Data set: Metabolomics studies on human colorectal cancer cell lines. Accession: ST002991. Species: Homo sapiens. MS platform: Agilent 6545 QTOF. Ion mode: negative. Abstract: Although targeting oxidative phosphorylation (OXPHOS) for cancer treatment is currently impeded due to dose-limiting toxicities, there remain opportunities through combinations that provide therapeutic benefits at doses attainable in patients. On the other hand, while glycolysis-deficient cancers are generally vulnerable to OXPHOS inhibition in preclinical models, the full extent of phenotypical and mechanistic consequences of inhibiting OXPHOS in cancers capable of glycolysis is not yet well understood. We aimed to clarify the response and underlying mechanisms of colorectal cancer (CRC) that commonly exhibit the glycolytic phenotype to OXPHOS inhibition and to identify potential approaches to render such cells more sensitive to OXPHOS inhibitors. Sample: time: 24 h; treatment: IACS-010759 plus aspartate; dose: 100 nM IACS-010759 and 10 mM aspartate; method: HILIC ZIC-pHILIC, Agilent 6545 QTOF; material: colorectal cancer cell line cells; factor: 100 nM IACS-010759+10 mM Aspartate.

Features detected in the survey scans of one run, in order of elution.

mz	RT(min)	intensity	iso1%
685.960	3.12	2.9e3	-
262.988	3.12	2.8e3	-
267.179	3.13	3.0e3	-
806.513	3.13	2.7e3	-
804.509	3.13	2.7e3	-
902.600	3.14	4.9e3	59
794.517	3.15	1.0e4	-
796.531	3.15	6.4e3	75
776.495	3.17	5.6e3	61
739.464	3.17	3.0e3	-
240.160	3.17	2.6e3	-
843.587	3.18	3.8e3	-
874.601	3.18	2.8e3	-
877.582	3.18	2.6e3	-
856.506	3.18	2.3e3	-
812.542	3.19	9.0e3	-
771.517	3.19	7.2e3	-
733.487	3.19	6.5e3	-
685.463	3.19	4.8e3	-
247.460	3.19	4.5e3	-
771.553	3.19	4.1e3	-
111.000	3.19	3.0e3	-
798.536	3.19	2.4e3	-
839.550	3.19	2.4e3	-
911.562	3.20	1.0e4	-
759.509	3.20	4.3e3	-
466.307	3.20	4.0e3	-
644.986	3.20	3.5e3	-
800.547	3.20	3.1e3	-
876.595	3.20	2.7e3	-
857.517	3.21	1.0e4	55
913.577	3.21	6.0e3	50
535.283	3.21	5.2e3	-
873.561	3.21	3.1e3	-
784.512	3.21	2.5e3	-
817.501	3.22	5.4e3	-
719.486	3.22	4.2e3	-
841.506	3.22	4.1e3	-
832.506	3.22	3.2e3	-
743.484	3.22	2.6e3	-
411.345	3.22	2.6e3	-
875.555	3.22	2.5e3	-
866.550	3.23	9.2e3	-
912.566	3.23	6.0e3	-
881.517	3.23	5.8e3	58
293.196	3.23	5.7e3	-
813.546	3.23	4.5e3	-
871.574	3.23	3.7e3	-
596.488	3.23	3.4e3	-
685.965	3.23	2.9e3	-
489.300	3.24	9.5e3	-
844.946	3.24	5.8e3	-
817.534	3.24	4.3e3	-
891.586	3.24	4.1e3	-
901.574	3.24	2.6e3	-
899.557	3.24	2.3e3	-
869.555	3.26	7.6e3	-
808.535	3.26	7.4e3	-
842.577	3.26	7.1e3	-
838.549	3.26	6.2e3	-
855.502	3.26	3.7e3	-
719.521	3.26	3.4e3	-
895.577	3.26	2.9e3	-
611.521	3.26	2.6e3	-
687.526	3.26	2.4e3	-
531.470	3.26	2.3e3	-
814.557	3.27	9.1e3	45
395.244	3.27	7.5e3	25
758.496	3.27	7.0e3	-
474.425	3.27	6.3e3	-
1191.766	3.27	5.9e3	70
717.467	3.27	4.2e3	-
635.486	3.27	3.9e3	-
661.437	3.27	3.0e3	-
591.374	3.27	2.9e3	-
873.542	3.27	2.8e3	-
420.251	3.27	2.6e3	-
771.512	3.28	5.3e3	-
475.312	3.28	4.7e3	-
843.563	3.28	4.5e3	-
543.440	3.28	4.3e3	48
850.554	3.28	4.2e3	70
533.385	3.28	3.9e3	-
223.188	3.28	3.1e3	-
667.371	3.28	2.8e3	-
285.221	3.28	2.8e3	-
553.230	3.28	2.5e3	-
671.610	3.28	2.4e3	-
823.576	3.29	7.1e3	-
530.489	3.29	5.8e3	-
699.979	3.29	3.8e3	-
831.502	3.29	3.2e3	-
734.500	3.29	3.1e3	-
879.590	3.29	3.0e3	-
535.305	3.29	2.9e3	-
712.485	3.29	2.6e3	-
839.539	3.29	2.5e3	-
221.171	3.30	6.7e3	-
802.561	3.30	6.1e3	-
394.997	3.30	4.9e3	-
